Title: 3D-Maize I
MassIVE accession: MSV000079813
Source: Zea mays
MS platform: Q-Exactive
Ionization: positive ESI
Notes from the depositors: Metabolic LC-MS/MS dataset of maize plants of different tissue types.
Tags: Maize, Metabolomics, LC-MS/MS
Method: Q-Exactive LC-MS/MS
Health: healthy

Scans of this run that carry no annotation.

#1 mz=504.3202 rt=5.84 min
(460.2680 23%)
(459.2643 60%)
(433.2516 12%)
(404.2141 34%)
(403.2016 100%)
(377.1876 24%)
(347.1408 42%)
(291.0778 33%)
(177.0547 53%)
(145.0283 12%)

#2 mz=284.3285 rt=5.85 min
(284.3309 100%)
(135.1179 1%)
(123.1179 1%)
(121.1028 1%)
(109.1031 1%)
(95.0868 1%)
(83.0868 1%)
(81.0712 1%)

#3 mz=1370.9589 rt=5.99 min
(664.4566 38%)
(663.4531 85%)
(608.3940 21%)
(607.3909 53%)
(552.3319 19%)
(551.3280 54%)
(496.2690 30%)
(495.2656 100%)
(439.2029 49%)
(383.1404 18%)

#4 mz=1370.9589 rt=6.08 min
(664.4561 49%)
(663.4536 73%)
(608.3945 32%)
(607.3917 52%)
(552.3317 30%)
(551.3289 57%)
(496.2698 43%)
(495.2660 100%)
(440.2066 16%)
(439.2032 38%)

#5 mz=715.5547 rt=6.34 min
(535.4913 6%)
(534.4877 7%)
(517.4806 11%)
(516.4774 12%)
(280.2632 8%)
(263.2562 39%)
(262.2528 100%)
(250.2528 8%)
(121.1013 5%)
(95.0860 5%)

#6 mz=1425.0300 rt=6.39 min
(737.5372 7%)
(696.5408 14%)
(535.4896 6%)
(534.4891 20%)
(517.4796 8%)
(516.4772 22%)
(280.2632 7%)
(263.2568 15%)
(262.2529 100%)
(250.2529 6%)

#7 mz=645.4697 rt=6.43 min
(645.4694 100%)
(591.3619 13%)
(535.2971 20%)
(479.2339 11%)
(423.1710 9%)
(389.2291 10%)
(335.2192 11%)
(333.2095 15%)
(177.0547 40%)
(145.0305 7%)

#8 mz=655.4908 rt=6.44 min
(655.4892 100%)
(375.2567 9%)
(319.2296 10%)
(190.1225 7%)
(168.1091 7%)
(146.0950 6%)
(133.0877 9%)
(124.0820 10%)
(117.0928 11%)
(102.0691 8%)

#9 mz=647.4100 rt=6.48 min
(613.4839 48%)
(591.3613 78%)
(536.3002 37%)
(535.2972 100%)
(479.2344 77%)
(423.1722 55%)
(367.1091 35%)
(337.2737 49%)
(277.2174 34%)
(81.0707 38%)

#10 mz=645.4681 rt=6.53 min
(645.4692 100%)
(389.2286 17%)
(335.2260 7%)
(334.2133 8%)
(333.2029 25%)
(190.1228 7%)
(177.0574 10%)
(146.0959 7%)
(102.0691 7%)
(80.0559 6%)

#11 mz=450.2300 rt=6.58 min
(434.2114 27%)
(433.2071 92%)
(389.1882 13%)
(217.1106 21%)
(173.0812 27%)
(156.0756 9%)
(155.0704 100%)
(129.0558 4%)
(111.0457 11%)
(83.0502 4%)

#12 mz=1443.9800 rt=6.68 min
(734.4813 15%)
(733.4775 33%)
(622.4889 14%)
(621.4852 44%)
(599.5036 10%)
(184.0735 100%)
(134.9836 40%)
(95.0870 7%)
(86.0969 9%)
(81.0713 10%)
